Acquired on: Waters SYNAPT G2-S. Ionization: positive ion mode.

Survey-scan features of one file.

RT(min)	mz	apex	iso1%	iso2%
2.22	224.128	7.0e2	-	-
2.22	185.129	6.8e2	-	-
2.22	350.122	6.2e2	-	-
2.22	361.080	5.3e2	-	-
2.22	116.049	5.2e2	-	-
2.22	231.112	5.2e2	-	-
2.22	298.202	4.7e2	-	-
2.22	283.109	4.5e2	-	-
2.22	176.107	4.4e2	-	-
2.22	230.102	4.0e2	-	-
2.22	429.087	3.8e2	-	-
2.24	146.117	1.9e3	-	-
2.24	190.122	1.9e3	-	-
2.24	233.092	1.5e3	-	-
2.24	437.162	1.3e3	-	-
2.24	136.076	9.2e2	-	-
2.24	283.128	8.6e2	-	-
2.24	110.035	5.5e2	-	-
2.24	411.183	4.7e2	-	-
2.24	128.081	4.2e2	-	-
2.24	222.112	3.9e2	-	-
2.25	130.086	1.8e3	-	-
2.25	123.044	1.4e3	-	-
2.25	301.138	1.3e3	-	-
2.25	835.236	1.1e3	-	-
2.25	471.088	9.4e2	33	-
2.25	298.114	7.9e2	-	-
2.25	209.092	7.8e2	-	-
2.25	191.081	7.7e2	-	-
2.25	216.123	7.3e2	-	-
2.25	197.092	7.2e2	-	-
2.25	376.056	6.8e2	-	-
2.25	269.112	5.7e2	-	-
2.25	599.144	5.4e2	-	-
2.25	175.087	5.4e2	-	-
2.25	211.108	5.2e2	-	-
2.25	206.117	5.2e2	-	-
2.25	268.100	5.1e2	-	-
2.25	188.091	5.0e2	-	-
2.25	191.105	4.6e2	-	-
2.25	341.017	4.6e2	-	-
2.25	195.077	4.5e2	-	-
2.27	226.082	1.7e3	-	-
2.27	271.092	1.6e3	-	-
2.27	611.183	1.6e3	-	-
2.27	152.057	1.5e3	-	-
2.27	165.102	1.3e3	-	-
2.27	246.133	8.6e2	-	-
2.27	170.036	5.5e2	-	-
2.27	339.078	4.4e2	-	-
2.27	213.123	4.4e2	-	-
2.27	239.104	4.3e2	-	-
2.27	195.113	4.1e2	-	-
2.27	245.110	4.0e2	-	-
2.29	181.033	1.1e3	-	-
2.29	355.070	1.0e3	-	-
2.29	355.050	8.8e2	-	-
2.29	226.143	7.1e2	-	-
2.29	187.180	6.4e2	-	-
2.29	209.129	6.1e2	-	-
2.29	245.094	5.8e2	-	-
2.29	165.056	5.8e2	-	-
2.29	179.034	5.3e2	-	-
2.29	415.034	4.4e2	-	-
2.31	228.063	6.4e2	-	-
2.31	116.107	5.2e2	-	-
2.31	513.092	5.2e2	-	-
2.31	312.131	3.8e2	-	-
2.32	206.081	1.4e3	-	-
2.32	232.154	1.0e3	-	-
2.32	137.059	6.4e2	-	-
2.32	167.076	6.4e2	-	-
2.32	272.094	5.6e2	-	-
2.32	154.097	5.3e2	-	-
2.32	221.082	4.4e2	-	-
2.32	386.094	4.4e2	-	-
2.32	170.536	3.9e2	-	-
2.34	378.148	8.3e2	-	-
2.34	151.086	6.3e2	-	-
2.34	255.065	6.1e2	-	-
2.34	394.149	4.7e2	-	-
2.34	254.102	4.3e2	-	-
2.34	364.125	4.0e2	-	-
2.36	410.180	1.5e3	-	-
2.36	200.091	8.4e2	-	-
2.36	448.092	6.7e2	-	-
2.36	209.104	6.6e2	-	-
2.36	159.019	6.1e2	-	-
2.36	204.068	5.8e2	-	-
2.36	808.248	5.0e2	-	-
2.36	253.154	5.0e2	-	-
2.36	328.079	4.6e2	-	-
2.36	142.122	4.1e2	-	-
2.36	243.050	4.1e2	-	-
2.36	652.155	3.9e2	-	-
2.36	407.103	3.9e2	-	-
2.36	246.170	3.8e2	-	-
2.37	170.036	1.3e3	-	-
2.37	196.997	5.6e2	-	-
2.37	241.041	5.4e2	-	-
